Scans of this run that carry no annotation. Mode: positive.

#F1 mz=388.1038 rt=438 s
intense [> 40 %]	155.088, 175.150, 185.126, 273.940, 305.261, 332.195, 349.184, 358.208, 385.234, 386.089

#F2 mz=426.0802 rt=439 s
intense [> 40 %]	388.097, 390.094
moderate [10–40 %]	387.123, 389.102, 391.099, 392.090, 424.073
faint [≤ 10 %]	307.166, 379.283, 424.034

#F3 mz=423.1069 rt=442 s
intense [> 40 %]	387.123, 389.120
moderate [10–40 %]	388.124
faint [≤ 10 %]	390.120, 391.111

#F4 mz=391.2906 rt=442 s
intense [> 40 %]	121.987, 181.041, 204.066, 299.195, 308.193, 311.260, 345.241, 347.257, 347.866, 389.118

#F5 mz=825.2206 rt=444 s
intense [> 40 %]	387.121, 389.119, 423.099, 425.095
moderate [10–40 %]	388.124, 390.122, 424.101, 426.095, 427.092
faint [≤ 10 %]	391.117

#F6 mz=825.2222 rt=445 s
intense [> 40 %]	387.122, 389.119, 423.099, 425.096
moderate [10–40 %]	388.126, 390.122, 424.102, 426.098, 427.092
faint [≤ 10 %]	391.114

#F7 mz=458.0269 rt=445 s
intense [> 40 %]	420.042, 422.040
moderate [10–40 %]	421.046, 423.043, 424.038
faint [≤ 10 %]	189.128, 388.098, 425.037, 426.073, 456.016

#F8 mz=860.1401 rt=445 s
intense [> 40 %]	387.121, 389.119, 423.099, 425.096
moderate [10–40 %]	388.125, 390.122, 391.117, 424.102, 426.097, 427.092

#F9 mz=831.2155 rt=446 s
intense [> 40 %]	387.121, 389.120, 425.096, 427.092
moderate [10–40 %]	388.123, 391.120, 392.116, 424.097, 426.099, 428.096

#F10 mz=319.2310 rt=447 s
intense [> 40 %]	135.081, 189.128, 190.077, 205.086, 264.967, 275.199, 277.212, 300.224, 317.113, 317.228

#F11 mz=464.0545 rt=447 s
intense [> 40 %]	426.073, 428.069
moderate [10–40 %]	423.043, 424.041, 424.066, 425.050, 425.076, 427.075, 429.081, 430.064

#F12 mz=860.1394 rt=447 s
intense [> 40 %]	387.120, 389.120, 423.100, 425.096
moderate [10–40 %]	388.123, 390.124, 391.116, 426.095, 427.093
faint [≤ 10 %]	424.101

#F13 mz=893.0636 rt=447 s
intense [> 40 %]	420.041, 422.043, 456.021, 458.019, 460.020, 462.048
moderate [10–40 %]	423.044, 424.039, 424.074, 464.047

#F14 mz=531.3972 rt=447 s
intense [> 40 %]	420.040, 529.313
moderate [10–40 %]	141.044, 175.005, 177.113, 236.132, 377.198, 455.060, 456.025, 491.095

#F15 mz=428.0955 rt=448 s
intense [> 40 %]	389.120, 390.112, 392.114, 394.108, 426.088
moderate [10–40 %]	209.041, 330.653, 387.123, 391.114, 393.116

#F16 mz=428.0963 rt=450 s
intense [> 40 %]	390.114, 392.110, 426.092
moderate [10–40 %]	389.117, 391.121, 393.118, 394.105, 395.112
faint [≤ 10 %]	386.352, 396.092

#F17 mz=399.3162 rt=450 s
intense [> 40 %]	145.063, 187.057, 194.054, 199.071, 270.235, 286.821, 319.220, 320.230, 355.146, 397.173

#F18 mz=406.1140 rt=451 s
intense [> 40 %]	404.109
moderate [10–40 %]	368.131, 370.130
faint [≤ 10 %]	332.154, 362.058, 369.137, 371.132, 372.129, 403.076

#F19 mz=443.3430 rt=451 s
intense [> 40 %]	110.031, 122.064, 183.114, 186.901, 195.050, 342.180, 373.204, 392.715, 400.077, 441.280

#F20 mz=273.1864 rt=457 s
intense [> 40 %]	229.217, 230.221
moderate [10–40 %]	123.117, 212.211, 230.190, 231.222, 243.026, 248.229, 271.083, 271.237

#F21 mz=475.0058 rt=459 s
intense [> 40 %]	437.024, 439.021
moderate [10–40 %]	159.085, 257.198, 266.206, 438.027, 440.028, 441.015, 472.999
faint [≤ 10 %]	344.999

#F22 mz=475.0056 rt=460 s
intense [> 40 %]	437.021, 439.020
moderate [10–40 %]	438.024, 440.022, 441.018, 472.999
faint [≤ 10 %]	442.020, 443.016, 446.117, 473.345

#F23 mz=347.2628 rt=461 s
intense [> 40 %]	145.014, 151.070, 156.886, 222.047, 284.207, 295.145, 303.280, 312.239, 345.153, 345.237

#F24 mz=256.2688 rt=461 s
intense [> 40 %]	107.084, 137.026, 192.021, 193.096, 195.910, 203.050, 215.150, 216.915, 229.744, 239.000

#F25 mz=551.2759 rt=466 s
intense [> 40 %]	418.899, 421.203, 460.229, 461.232, 533.255, 534.257, 548.350, 549.333, 549.418
moderate [10–40 %]	218.959

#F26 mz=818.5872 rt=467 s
intense [> 40 %]	268.099, 369.302, 542.335, 543.333, 815.511, 816.509
moderate [10–40 %]	333.257, 338.670, 494.063, 655.451

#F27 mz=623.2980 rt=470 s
intense [> 40 %]	561.251, 563.265
moderate [10–40 %]	473.202, 533.242, 534.261, 545.809, 562.256, 574.265, 621.161, 621.252

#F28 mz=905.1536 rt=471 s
intense [> 40 %]	390.111, 392.107, 428.086, 462.067, 464.063, 466.061
moderate [10–40 %]	426.092, 429.090, 430.085, 463.068

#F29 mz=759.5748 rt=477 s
intense [> 40 %]	141.053, 201.168, 218.111, 299.184, 335.235, 613.224, 640.579, 679.745, 680.384, 720.303

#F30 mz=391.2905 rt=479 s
intense [> 40 %]	345.244, 389.262
moderate [10–40 %]	192.112, 241.771, 249.151, 347.250, 362.706, 364.318, 385.199, 389.389

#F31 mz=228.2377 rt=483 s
intense [> 40 %]	74.996, 98.096, 158.989, 167.029, 182.186, 183.087, 185.113, 209.942, 210.217, 217.064

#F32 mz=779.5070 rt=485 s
intense [> 40 %]	226.952, 242.932, 254.206, 325.199, 345.237, 359.254, 456.176, 493.827, 494.212, 494.270

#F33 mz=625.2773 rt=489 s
intense [> 40 %]	451.217, 465.230, 493.260, 495.272, 504.255, 521.256, 526.263, 538.256, 539.257, 565.248

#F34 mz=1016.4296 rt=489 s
intense [> 40 %]	948.425, 949.425
moderate [10–40 %]	440.158, 926.403, 950.432, 951.431
faint [≤ 10 %]	416.204, 507.177, 971.374, 1006.926

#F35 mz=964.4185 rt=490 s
intense [> 40 %]	273.151, 294.936, 459.203, 475.015, 512.871, 615.430, 660.305, 771.318, 863.354, 864.331

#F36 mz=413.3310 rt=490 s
intense [> 40 %]	413.327
moderate [10–40 %]	174.074, 247.176, 317.206, 374.339, 377.175, 410.406, 410.438, 411.178, 411.324

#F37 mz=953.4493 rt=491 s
intense [> 40 %]	949.427, 950.427
moderate [10–40 %]	948.426, 951.427
faint [≤ 10 %]	848.374, 886.419, 888.415, 931.425, 932.409, 950.579

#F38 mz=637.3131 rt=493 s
intense [> 40 %]	561.251, 637.304
moderate [10–40 %]	487.267, 517.253, 547.275, 562.254, 563.264
faint [≤ 10 %]	220.940, 269.983, 548.283

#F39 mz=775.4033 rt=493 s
intense [> 40 %]	773.388
moderate [10–40 %]	153.130, 179.102, 326.283, 701.429, 702.433, 738.425, 739.215, 739.429, 772.494

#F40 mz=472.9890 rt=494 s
intense [> 40 %]	435.009, 437.005, 439.001
moderate [10–40 %]	436.010, 438.008
faint [≤ 10 %]	141.043, 440.002, 444.074, 470.281, 471.336

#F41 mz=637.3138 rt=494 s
intense [> 40 %]	561.247, 562.255
moderate [10–40 %]	517.264, 533.240, 547.265, 563.272, 564.274, 569.318, 573.245, 617.194

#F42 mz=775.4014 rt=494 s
intense [> 40 %]	773.387, 775.391
moderate [10–40 %]	701.436, 771.485
faint [≤ 10 %]	220.934, 299.056, 346.261, 584.338, 639.162, 773.458

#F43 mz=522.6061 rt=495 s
intense [> 40 %]	522.599
moderate [10–40 %]	467.313
faint [≤ 10 %]	217.105, 230.046, 289.219, 375.673, 376.723, 436.354, 519.047, 519.845

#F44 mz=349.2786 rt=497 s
intense [> 40 %]	120.049, 197.965, 254.990, 266.134, 279.872, 279.905, 285.087, 287.258, 331.199, 347.256

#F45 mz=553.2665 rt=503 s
intense [> 40 %]	419.185, 551.259, 551.354
moderate [10–40 %]	282.783, 418.884, 440.199, 488.143, 512.312, 516.338, 551.393

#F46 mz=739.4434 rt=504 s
intense [> 40 %]	703.454, 704.454, 705.453, 737.198
moderate [10–40 %]	229.159, 261.228, 279.193, 424.913, 667.482, 706.445

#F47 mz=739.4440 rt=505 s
intense [> 40 %]	703.455, 704.450
moderate [10–40 %]	226.953, 347.260, 348.262, 583.464, 735.523, 736.542, 737.456, 737.496

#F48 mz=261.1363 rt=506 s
intense [> 40 %]	261.133
moderate [10–40 %]	259.281
faint [≤ 10 %]	180.115, 187.146, 200.139, 221.123, 238.136, 246.057, 258.274, 259.081

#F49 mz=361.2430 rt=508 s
intense [> 40 %]	226.950, 275.163
moderate [10–40 %]	134.035, 193.085, 208.143, 235.134, 236.138, 249.146, 359.211, 359.257

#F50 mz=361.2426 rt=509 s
intense [> 40 %]	235.128, 249.142, 275.161, 359.256
moderate [10–40 %]	158.962, 226.949, 236.142, 261.152, 347.254, 359.165

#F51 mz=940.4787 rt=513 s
intense [> 40 %]	409.197, 690.335, 707.337, 708.324, 808.357, 809.338, 844.433, 908.435, 922.456, 923.463

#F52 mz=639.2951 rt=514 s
intense [> 40 %]	451.214, 452.218, 466.235, 492.219, 493.263, 538.260, 565.249, 566.250, 637.304
moderate [10–40 %]	539.263

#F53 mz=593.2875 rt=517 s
intense [> 40 %]	533.255, 534.264
moderate [10–40 %]	460.224, 461.226, 462.230, 487.250, 505.221, 520.252, 535.253, 565.267

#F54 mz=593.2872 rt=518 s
intense [> 40 %]	533.255, 534.257
moderate [10–40 %]	143.045, 447.225, 461.233, 462.242, 505.219, 525.298, 575.437, 578.251

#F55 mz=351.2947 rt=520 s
intense [> 40 %]	349.182
moderate [10–40 %]	311.290, 312.313, 313.304, 331.299, 333.276
faint [≤ 10 %]	130.083, 185.017, 220.253, 339.721

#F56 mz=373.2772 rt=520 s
intense [> 40 %]	221.143, 256.062, 293.182, 297.117, 353.205, 364.230, 368.829, 371.174, 371.244, 371.322

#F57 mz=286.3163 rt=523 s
intense [> 40 %]	284.298
moderate [10–40 %]	107.047, 149.131, 166.088, 167.138, 169.097, 199.224, 213.160, 214.021, 216.928

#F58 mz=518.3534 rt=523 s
intense [> 40 %]	188.105, 372.158, 479.827, 515.351, 515.381, 518.353
moderate [10–40 %]	177.056, 210.946, 328.931, 383.262

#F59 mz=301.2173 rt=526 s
intense [> 40 %]	187.171, 258.247
moderate [10–40 %]	96.086, 136.117, 189.021, 207.137, 235.123, 259.250, 273.157, 299.142

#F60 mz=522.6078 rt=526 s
intense [> 40 %]	91.055, 114.057, 215.188, 271.217, 293.219, 485.372, 487.769, 520.194, 520.461, 520.604

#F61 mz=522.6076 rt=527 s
intense [> 40 %]	174.898, 213.856, 270.315, 302.224, 366.164, 391.691, 469.751, 503.299, 503.330, 520.579

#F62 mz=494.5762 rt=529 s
intense [> 40 %]	169.052, 191.019, 224.114, 226.957, 232.140, 294.937, 403.249, 492.549
moderate [10–40 %]	345.229, 357.137

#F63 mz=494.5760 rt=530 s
intense [> 40 %]	226.953, 243.194, 261.104, 275.908, 288.923, 357.141, 358.990, 414.250, 442.023, 464.272

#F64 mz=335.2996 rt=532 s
intense [> 40 %]	197.974, 263.101, 312.703, 333.163, 333.196
moderate [10–40 %]	79.034, 127.079, 265.962, 294.212, 333.350

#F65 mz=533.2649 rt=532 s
intense [> 40 %]	473.244, 475.209, 505.262, 515.246, 516.250
moderate [10–40 %]	155.051, 501.237, 517.257, 531.346, 531.396

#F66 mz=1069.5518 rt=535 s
intense [> 40 %]	535.270
moderate [10–40 %]	533.255, 534.258, 536.274, 537.282
faint [≤ 10 %]	226.956, 535.139, 830.023, 849.801, 881.337

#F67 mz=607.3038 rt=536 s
intense [> 40 %]	550.257, 607.296
moderate [10–40 %]	327.227, 460.223, 472.287, 478.240, 533.255, 535.224, 535.267, 551.257

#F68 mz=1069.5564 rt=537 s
intense [> 40 %]	535.272, 536.274
moderate [10–40 %]	463.198, 533.251, 534.240
faint [≤ 10 %]	288.918, 311.157, 487.191, 705.337, 759.229

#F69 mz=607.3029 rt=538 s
intense [> 40 %]	327.227, 533.252, 550.257
moderate [10–40 %]	478.232, 521.224, 534.259, 535.271, 551.264, 552.272, 604.438

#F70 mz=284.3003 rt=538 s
intense [> 40 %]	123.116, 162.974, 163.149, 164.147, 177.164, 183.106, 195.177, 247.244, 265.256, 268.295

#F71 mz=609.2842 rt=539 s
intense [> 40 %]	607.292
moderate [10–40 %]	327.225, 533.255, 550.250
faint [≤ 10 %]	463.211, 534.261, 535.268, 536.274, 551.257, 552.274

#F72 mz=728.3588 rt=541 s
intense [> 40 %]	710.331
moderate [10–40 %]	634.316, 635.323, 651.319, 711.338, 712.344
faint [≤ 10 %]	465.230, 475.205, 503.239, 652.326

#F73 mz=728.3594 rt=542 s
intense [> 40 %]	710.333
moderate [10–40 %]	634.312, 635.322, 659.375, 711.335, 712.334
faint [≤ 10 %]	226.949, 501.232, 651.313, 710.413

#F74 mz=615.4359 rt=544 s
intense [> 40 %]	141.979, 226.955, 263.123, 491.097, 525.650, 578.352, 612.390, 613.338, 613.398, 613.447

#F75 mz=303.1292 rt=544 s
intense [> 40 %]	281.846, 282.706, 301.131
moderate [10–40 %]	163.116, 185.126, 261.141, 263.895, 282.147, 300.685, 301.286

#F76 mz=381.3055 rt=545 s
intense [> 40 %]	109.101, 110.104, 127.114, 177.006, 187.059, 206.163, 210.894, 267.128, 313.223, 354.129

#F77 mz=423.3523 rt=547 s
intense [> 40 %]	140.062, 201.255, 288.923, 327.205, 359.159, 365.147, 385.200, 421.160, 421.227, 421.360

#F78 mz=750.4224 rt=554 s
intense [> 40 %]	709.377, 710.383
moderate [10–40 %]	441.243, 711.385, 712.386
faint [≤ 10 %]	479.488, 522.743, 601.442, 693.347, 709.559

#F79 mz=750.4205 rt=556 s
intense [> 40 %]	709.381, 710.384, 711.383
moderate [10–40 %]	226.948, 693.352, 712.378, 747.429
faint [≤ 10 %]	468.147, 665.336, 713.382

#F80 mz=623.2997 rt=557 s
intense [> 40 %]	463.213, 477.225, 535.241, 550.260, 551.269, 595.245
moderate [10–40 %]	175.079, 478.230, 533.246, 552.272

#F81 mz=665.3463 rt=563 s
intense [> 40 %]	226.956, 294.944, 561.286, 562.286, 589.284, 590.282, 591.292, 592.291, 662.393, 663.461

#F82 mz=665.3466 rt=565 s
intense [> 40 %]	158.964, 226.952, 379.296, 561.293, 565.245, 589.284, 590.275, 591.291, 601.279, 663.471

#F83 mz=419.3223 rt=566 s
intense [> 40 %]	129.057, 165.161, 275.178, 281.126, 337.707, 356.264, 369.101, 375.283, 390.738, 417.342

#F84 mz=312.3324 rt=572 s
intense [> 40 %]	133.106, 168.046, 171.013, 174.114, 195.175, 252.182, 272.178, 277.059, 310.312, 310.339

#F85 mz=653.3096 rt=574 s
intense [> 40 %]	465.228, 503.243, 521.285, 549.283, 550.282, 566.287, 567.294, 593.272, 635.287, 636.294

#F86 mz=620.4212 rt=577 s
intense [> 40 %]	617.935, 618.427, 618.577
moderate [10–40 %]	133.088, 226.950, 323.086, 586.393, 609.916, 617.424, 618.339

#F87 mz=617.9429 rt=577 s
intense [> 40 %]	193.170, 262.246, 304.298, 330.920, 377.221, 425.283, 507.356, 561.364, 582.386, 617.940

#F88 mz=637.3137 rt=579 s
intense [> 40 %]	559.270, 560.275
moderate [10–40 %]	158.961, 226.951, 499.216, 503.243, 531.237, 588.275, 619.294, 620.290

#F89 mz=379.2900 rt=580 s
intense [> 40 %]	142.888, 234.081, 255.276, 308.123, 310.212, 333.274, 359.257, 359.789, 374.755, 377.228

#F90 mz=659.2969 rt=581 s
intense [> 40 %]	229.074, 456.852, 537.228, 599.257, 600.265, 601.281, 627.264, 641.288, 642.276, 657.356

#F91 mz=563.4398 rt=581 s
intense [> 40 %]	188.095, 232.136, 261.222, 282.291, 288.921, 304.296, 311.216, 430.905, 463.294, 561.397

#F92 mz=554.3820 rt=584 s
intense [> 40 %]	554.374
moderate [10–40 %]	551.354, 552.362
faint [≤ 10 %]	210.121, 543.376, 543.879, 550.623, 551.896, 552.304, 552.401

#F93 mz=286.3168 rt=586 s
intense [> 40 %]	125.097, 156.107, 172.101, 173.113, 192.875, 215.160, 220.939, 281.898, 284.299, 284.332

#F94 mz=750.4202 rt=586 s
intense [> 40 %]	709.387, 710.390, 711.380
moderate [10–40 %]	333.076, 712.378, 713.393, 750.412
faint [≤ 10 %]	389.143, 599.198, 694.356

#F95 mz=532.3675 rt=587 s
intense [> 40 %]	532.360
moderate [10–40 %]	395.228, 529.317
faint [≤ 10 %]	226.949, 254.139, 465.219, 466.229, 529.816, 530.315, 530.554

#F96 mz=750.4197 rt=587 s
intense [> 40 %]	709.377, 710.385
moderate [10–40 %]	711.378, 712.378, 750.414
faint [≤ 10 %]	273.204, 397.228, 615.020, 711.455, 713.385

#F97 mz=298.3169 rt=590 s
intense [> 40 %]	89.057, 115.965, 156.007, 165.018, 184.163, 197.032, 215.890, 230.218

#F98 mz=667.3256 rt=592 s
intense [> 40 %]	465.225, 504.250, 549.286, 566.289, 575.264, 593.278
moderate [10–40 %]	492.230, 522.298, 568.294, 649.302

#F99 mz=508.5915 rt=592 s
intense [> 40 %]	103.104, 166.088, 177.120, 210.124, 232.088, 256.305, 258.114, 306.939, 492.543, 505.251

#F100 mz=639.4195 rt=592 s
intense [> 40 %]	156.074, 177.110, 194.092, 226.960, 280.305, 354.126, 386.250, 436.869, 569.333, 637.383

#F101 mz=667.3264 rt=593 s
intense [> 40 %]	503.242, 549.285, 566.288, 649.301
moderate [10–40 %]	466.232, 521.290, 522.291, 567.290, 575.268, 593.271

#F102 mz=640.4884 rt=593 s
intense [> 40 %]	164.109, 284.251, 335.173, 353.230, 357.234, 470.790, 592.307, 608.369, 637.506, 638.979

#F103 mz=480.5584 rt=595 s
intense [> 40 %]	184.106, 210.114, 255.995, 262.258, 288.156, 336.117, 346.889, 420.452, 441.341, 472.268

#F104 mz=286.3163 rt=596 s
intense [> 40 %]	284.298
moderate [10–40 %]	148.988, 220.932, 220.998, 239.155, 242.845, 243.887, 253.191, 260.222, 284.331

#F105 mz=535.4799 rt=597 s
intense [> 40 %]	265.967, 285.299, 438.302, 532.363, 533.376
moderate [10–40 %]	442.257, 453.771, 454.783, 466.393, 533.456

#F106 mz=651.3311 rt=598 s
intense [> 40 %]	559.272, 560.274, 587.262
moderate [10–40 %]	422.243, 473.235, 532.245, 549.294, 633.306, 634.307, 649.452

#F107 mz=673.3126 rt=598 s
intense [> 40 %]	226.952, 583.278, 599.263, 600.269, 601.279, 627.272, 629.274, 654.458, 655.293, 671.394

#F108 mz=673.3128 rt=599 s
intense [> 40 %]	599.264, 600.265, 627.250
moderate [10–40 %]	535.464, 583.261, 587.276, 601.269, 602.278, 604.557, 671.405

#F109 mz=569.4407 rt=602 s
intense [> 40 %]	226.952, 362.926, 430.909
moderate [10–40 %]	158.964, 294.937, 363.939, 560.389, 566.388, 566.475, 567.290

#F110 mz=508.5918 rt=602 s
intense [> 40 %]	256.292, 257.265, 260.901, 303.301, 416.773, 417.740, 428.227, 465.323, 492.527, 505.362

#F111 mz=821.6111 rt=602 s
intense [> 40 %]	226.953, 818.568, 819.570
moderate [10–40 %]	73.041, 174.111, 273.187, 304.296, 307.206, 362.927, 819.490

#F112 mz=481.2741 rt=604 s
intense [> 40 %]	413.267
moderate [10–40 %]	414.263
faint [≤ 10 %]	118.965, 166.086, 215.132, 314.161, 415.277, 449.282, 479.044, 479.234

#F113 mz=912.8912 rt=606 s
intense [> 40 %]	522.597
moderate [10–40 %]	523.600, 524.609
faint [≤ 10 %]	347.065, 413.272, 479.515, 520.571, 521.274, 525.611, 910.640

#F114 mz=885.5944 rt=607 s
intense [> 40 %]	495.301
moderate [10–40 %]	413.268, 494.569, 496.303, 497.312
faint [≤ 10 %]	226.952, 414.269, 495.571, 496.574, 498.316

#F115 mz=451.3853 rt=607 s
intense [> 40 %]	413.268
moderate [10–40 %]	414.270
faint [≤ 10 %]	151.082, 177.163, 188.106, 318.861, 347.996, 381.081, 413.337, 445.041

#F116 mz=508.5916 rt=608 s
intense [> 40 %]	216.094, 226.948, 236.906, 247.871, 270.277, 304.129, 469.806, 486.311, 492.533, 494.115

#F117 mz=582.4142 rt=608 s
intense [> 40 %]	211.051, 226.952, 309.988, 330.754, 333.210, 340.353, 564.569, 565.556, 568.350, 579.344

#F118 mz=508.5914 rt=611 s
intense [> 40 %]	126.132, 188.912, 200.208, 257.093, 284.332, 374.875, 418.017, 439.150, 493.552, 506.273

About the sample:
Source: Cyanobacteria
Mass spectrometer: maXis
Preparation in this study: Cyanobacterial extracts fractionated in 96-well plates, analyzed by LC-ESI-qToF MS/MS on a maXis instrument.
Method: LC-ESI-qToF MS/MS, maXis
Data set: Cyanobacteria
Accession: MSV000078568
